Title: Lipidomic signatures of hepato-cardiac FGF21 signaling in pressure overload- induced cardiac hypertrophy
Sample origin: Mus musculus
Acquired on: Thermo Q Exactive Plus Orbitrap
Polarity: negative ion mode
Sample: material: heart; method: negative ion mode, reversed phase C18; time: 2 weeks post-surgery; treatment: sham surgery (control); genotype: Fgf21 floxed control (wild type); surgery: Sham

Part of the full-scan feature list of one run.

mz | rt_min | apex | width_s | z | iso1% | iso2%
528.239 | 6.35 | 1.2e5 | 7 | - | - | -
529.237 | 6.35 | 1.1e5 | 6 | - | - | -
183.933 | 6.35 | 1.0e5 | 9 | - | - | -
902.594 | 6.35 | 8.6e4 | 7 | - | - | -
268.986 | 6.35 | 8.5e4 | 87 | - | - | -
164.996 | 6.35 | 7.9e4 | 14 | - | - | -
657.057 | 6.35 | 7.9e4 | 44 | - | - | -
249.978 | 6.35 | 7.0e4 | 7 | - | - | -
910.440 | 6.39 | 3.1e5 | 6 | - | - | -
687.534 | 6.39 | 2.6e5 | 10 | - | - | -
192.928 | 6.39 | 2.5e5 | 14 | - | - | -
178.977 | 6.39 | 2.4e5 | 10 | - | - | -
180.972 | 6.39 | 2.4e5 | 8 | - | - | -
861.544 | 6.39 | 2.3e5 | 8 | 1 | 44 | -
206.972 | 6.39 | 2.2e5 | 9 | - | - | -
187.977 | 6.39 | 2.0e5 | 11 | - | - | -
766.540 | 6.39 | 2.0e5 | 11 | - | - | -
209.003 | 6.39 | 1.8e5 | 10 | - | - | -
273.017 | 6.39 | 1.7e5 | 54 | - | - | -
512.282 | 6.39 | 1.6e5 | 7 | - | - | -
173.044 | 6.39 | 1.2e5 | 7 | - | - | -
737.538 | 6.39 | 8.8e4 | 6 | - | - | -
190.887 | 6.39 | 8.5e4 | 10 | - | - | -
289.012 | 6.39 | 7.4e4 | 65 | - | - | -
687.547 | 6.41 | 2.9e5 | 8 | - | - | -
868.554 | 6.41 | 1.1e5 | 5 | 1 | 80 | -
886.438 | 6.41 | 1.0e5 | 7 | - | - | -
183.006 | 6.41 | 8.1e4 | 38 | - | - | -
545.026 | 6.41 | 7.2e4 | 87 | - | - | -
212.997 | 6.42 | 1.1e5 | 18 | - | - | -
601.031 | 6.42 | 8.0e4 | 55 | - | - | -
637.050 | 6.42 | 7.5e4 | 13 | - | - | -
171.019 | 6.42 | 7.4e4 | 15 | - | - | -
211.002 | 6.42 | 7.4e4 | 5 | - | - | -
218.988 | 6.44 | 1.3e5 | 5 | - | - | -
293.176 | 6.44 | 1.3e5 | 14 | - | - | -
321.018 | 6.44 | 9.6e4 | 57 | - | - | -
154.973 | 6.44 | 7.0e4 | 7 | - | - | -
431.033 | 6.44 | 6.9e4 | 30 | - | - | -
204.940 | 6.45 | 1.8e5 | 25 | - | - | -
247.000 | 6.45 | 1.6e5 | 5 | - | - | -
533.043 | 6.45 | 1.0e5 | 48 | - | - | -
281.005 | 6.45 | 8.1e4 | 8 | - | - | -
158.892 | 6.45 | 6.7e4 | 9 | - | - | -
840.533 | 6.46 | 3.7e5 | 9 | 1 | 52 | 35
867.551 | 6.46 | 1.9e5 | 15 | - | - | -
156.894 | 6.46 | 1.5e5 | 18 | - | - | -
808.552 | 6.46 | 1.4e5 | 11 | - | - | -
152.996 | 6.46 | 1.4e5 | 102 | - | - | -
849.750 | 6.46 | 1.2e5 | 8 | - | - | -
164.894 | 6.46 | 1.1e5 | 11 | - | - | -
190.993 | 6.46 | 9.7e4 | 17 | - | - | -
301.012 | 6.46 | 8.9e4 | 21 | - | - | -
491.034 | 6.46 | 7.5e4 | 40 | - | - | -
904.513 | 6.47 | 3.1e5 | 9 | 1 | 21 | -
918.548 | 6.47 | 1.7e5 | 17 | - | - | -
160.891 | 6.47 | 1.3e5 | 18 | - | - | -
162.997 | 6.47 | 1.3e5 | 6 | - | - | -
255.026 | 6.47 | 8.7e4 | 24 | - | - | -
351.046 | 6.47 | 7.4e4 | 21 | - | - | -
513.019 | 6.47 | 7.4e4 | 66 | - | - | -
299.016 | 6.47 | 7.1e4 | 10 | - | - | -
467.014 | 6.47 | 6.9e4 | 20 | - | - | -
162.892 | 6.48 | 2.1e5 | 10 | - | - | -
966.543 | 6.48 | 1.4e5 | 11 | - | - | -
834.568 | 6.48 | 1.1e5 | 11 | - | - | -
263.015 | 6.48 | 9.4e4 | 9 | - | - | -
623.035 | 6.48 | 8.5e4 | 14 | - | - | -
511.040 | 6.48 | 7.9e4 | 94 | - | - | -
395.016 | 6.48 | 7.5e4 | 18 | - | - | -
227.013 | 6.48 | 7.0e4 | 6 | - | - | -
387.027 | 6.49 | 1.4e5 | 24 | - | - | -
505.012 | 6.49 | 1.0e5 | 26 | - | - | -
289.012 | 6.49 | 9.1e4 | 13 | - | - | -
499.021 | 6.49 | 6.4e4 | 25 | - | - | -
918.444 | 6.50 | 2.6e5 | 8 | - | - | -
159.893 | 6.50 | 1.4e5 | 13 | - | - | -
198.941 | 6.50 | 1.1e5 | 9 | - | - | -
593.044 | 6.50 | 8.8e4 | 32 | - | - | -
655.041 | 6.50 | 6.7e4 | 14 | - | - | -
920.445 | 6.51 | 2.2e5 | 9 | - | - | -
469.030 | 6.51 | 1.4e5 | 39 | - | - | -
203.940 | 6.51 | 8.3e4 | 14 | - | - | -
418.997 | 6.51 | 8.2e4 | 11 | - | - | -
185.002 | 6.51 | 7.7e4 | 29 | - | - | -
569.024 | 6.51 | 7.5e4 | 25 | - | - | -
525.056 | 6.51 | 6.4e4 | 36 | - | - | -
615.046 | 6.52 | 9.8e4 | 11 | - | - | -
391.002 | 6.52 | 7.8e4 | 2 | - | - | -
537.018 | 6.52 | 7.0e4 | 2 | - | - | -
583.040 | 6.53 | 1.1e5 | 28 | - | - | -
429.037 | 6.53 | 8.2e4 | 25 | - | - | -
240.990 | 6.53 | 8.2e4 | 28 | - | - | -
206.942 | 6.53 | 7.4e4 | 14 | - | - | -
870.440 | 6.54 | 2.6e5 | 5 | 1 | 57 | -
283.001 | 6.54 | 1.3e5 | 49 | - | - | -
509.044 | 6.54 | 7.9e4 | 4 | - | - | -
643.041 | 6.54 | 7.3e4 | 25 | - | - | -
798.530 | 6.55 | 1.7e5 | 11 | - | - | -
245.004 | 6.55 | 1.0e5 | 22 | - | - | -
647.053 | 6.55 | 7.3e4 | 23 | - | - | -
268.986 | 6.55 | 7.0e4 | 27 | - | - | -
657.056 | 6.55 | 6.7e4 | 12 | - | - | -
665.044 | 6.55 | 6.5e4 | 17 | - | - | -
529.031 | 6.56 | 1.1e5 | 24 | - | - | -
912.561 | 6.56 | 9.8e4 | 8 | - | - | -
401.006 | 6.56 | 7.6e4 | 30 | - | - | -
228.991 | 6.56 | 6.7e4 | 4 | - | - | -
212.997 | 6.58 | 9.5e4 | 4 | - | - | -
551.033 | 6.58 | 8.8e4 | 25 | - | - | -
651.028 | 6.58 | 8.2e4 | 4 | - | - | -
495.009 | 6.58 | 6.6e4 | 5 | - | - | -
527.015 | 6.58 | 6.6e4 | 19 | - | - | -
415.022 | 6.59 | 1.2e5 | 8 | - | - | -
347.014 | 6.59 | 8.6e4 | 12 | - | - | -
176.997 | 6.59 | 7.9e4 | 25 | - | - | -
367.021 | 6.59 | 7.0e4 | 19 | - | - | -
998.492 | 6.60 | 2.5e5 | 18 | - | - | -
720.498 | 6.60 | 1.7e5 | 11 | 1 | 45 | -
233.004 | 6.60 | 1.3e5 | 178 | - | - | -
405.018 | 6.60 | 1.2e5 | 24 | - | - | -
633.038 | 6.60 | 9.5e4 | 25 | - | - | -
180.988 | 6.60 | 9.5e4 | 27 | - | - | -
778.540 | 6.60 | 8.3e4 | 7 | - | - | -
800.546 | 6.60 | 8.2e4 | 13 | - | - | -
403.022 | 6.60 | 8.0e4 | 22 | - | - | -
483.009 | 6.60 | 7.8e4 | 20 | - | - | -
471.009 | 6.60 | 7.1e4 | 24 | - | - | -
555.047 | 6.60 | 6.7e4 | 12 | - | - | -
173.925 | 6.61 | 1.9e5 | 20 | - | - | -
427.021 | 6.61 | 7.9e4 | 23 | - | - | -
205.009 | 6.61 | 7.6e4 | 24 | - | - | -
445.032 | 6.61 | 7.4e4 | 6 | - | - | -
493.012 | 6.61 | 6.4e4 | 9 | - | - | -
341.004 | 6.62 | 1.4e5 | 23 | - | - | -
1001.494 | 6.62 | 1.3e5 | 18 | - | - | -
230.988 | 6.62 | 9.2e4 | 6 | - | - | -
419.033 | 6.62 | 9.1e4 | 28 | - | - | -
319.003 | 6.62 | 9.0e4 | 24 | - | - | -
832.541 | 6.62 | 8.7e4 | 10 | - | - | -
619.022 | 6.62 | 8.5e4 | 23 | - | - | -
223.019 | 6.62 | 8.3e4 | 23 | - | - | -
417.017 | 6.62 | 7.9e4 | 29 | - | - | -
449.024 | 6.62 | 7.8e4 | 10 | - | - | -
792.548 | 6.62 | 6.6e4 | 5 | - | - | -
340.860 | 6.63 | 1.5e5 | 12 | - | - | -
323.014 | 6.63 | 1.4e5 | 22 | - | - | -
209.004 | 6.63 | 1.2e5 | 16 | - | - | -
383.016 | 6.63 | 1.2e5 | 30 | - | - | -
822.567 | 6.63 | 1.1e5 | 11 | 1 | 52 | -
212.997 | 6.63 | 1.0e5 | 5 | - | - | -
451.039 | 6.63 | 9.5e4 | 27 | - | - | -
245.004 | 6.63 | 9.3e4 | 7 | - | - | -
308.998 | 6.63 | 9.1e4 | 23 | - | - | -
531.027 | 6.63 | 7.2e4 | 25 | - | - | -
409.031 | 6.63 | 7.1e4 | 10 | - | - | -
547.058 | 6.63 | 6.7e4 | 22 | - | - | -
269.006 | 6.63 | 6.7e4 | 21 | - | - | -
305.003 | 6.63 | 6.5e4 | 12 | - | - | -
477.018 | 6.63 | 6.5e4 | 26 | - | - | -
571.041 | 6.63 | 6.5e4 | 15 | - | - | -
231.005 | 6.63 | 6.4e4 | 14 | - | - | -
815.565 | 6.64 | 1.2e5 | 15 | - | - | -
587.015 | 6.64 | 7.7e4 | 10 | - | - | -
625.050 | 6.64 | 7.5e4 | 8 | - | - | -
257.005 | 6.64 | 7.4e4 | 22 | - | - | -
838.562 | 6.64 | 7.2e4 | 12 | - | - | -
154.991 | 6.64 | 7.1e4 | 23 | - | - | -
341.858 | 6.65 | 2.2e5 | 12 | - | - | -
816.555 | 6.65 | 1.1e5 | 12 | - | - | -
565.049 | 6.65 | 9.6e4 | 8 | - | - | -
357.000 | 6.65 | 8.2e4 | 25 | - | - | -
200.939 | 6.65 | 7.7e4 | 8 | - | - | -
395.016 | 6.65 | 7.1e4 | 25 | - | - | -
459.028 | 6.65 | 6.9e4 | 8 | - | - | -
501.037 | 6.67 | 9.1e4 | 21 | - | - | -
391.003 | 6.67 | 8.3e4 | 21 | - | - | -
483.045 | 6.67 | 8.3e4 | 19 | - | - | -
623.034 | 6.67 | 6.9e4 | 21 | - | - | -
379.041 | 6.67 | 6.5e4 | 9 | - | - | -
814.562 | 6.68 | 2.3e5 | 17 | - | - | -
479.034 | 6.68 | 7.9e4 | 24 | - | - | -
401.043 | 6.68 | 7.5e4 | 26 | - | - | -
1027.509 | 6.68 | 7.3e4 | 8 | - | - | -
575.053 | 6.68 | 7.3e4 | 26 | - | - | -
295.001 | 6.68 | 7.0e4 | 21 | - | - | -
866.548 | 6.68 | 7.0e4 | 11 | - | - | -
760.559 | 6.69 | 2.2e5 | 7 | 1 | 55 | -
990.555 | 6.69 | 1.2e5 | 10 | 1 | 68 | -
222.999 | 6.69 | 1.1e5 | 38 | - | - | -
944.564 | 6.69 | 7.8e4 | 10 | - | - | -
445.012 | 6.69 | 7.6e4 | 14 | - | - | -
607.060 | 6.69 | 6.7e4 | 9 | - | - | -
342.856 | 6.70 | 2.5e5 | 14 | - | - | -
1024.508 | 6.70 | 1.6e5 | 8 | - | - | -
385.012 | 6.70 | 7.2e4 | 29 | - | - | -
421.013 | 6.70 | 7.1e4 | 30 | - | - | -
336.993 | 6.70 | 6.8e4 | 21 | - | - | -
505.050 | 6.70 | 6.6e4 | 3 | - | - | -
1025.507 | 6.71 | 2.3e5 | 9 | 1 | 71 | -
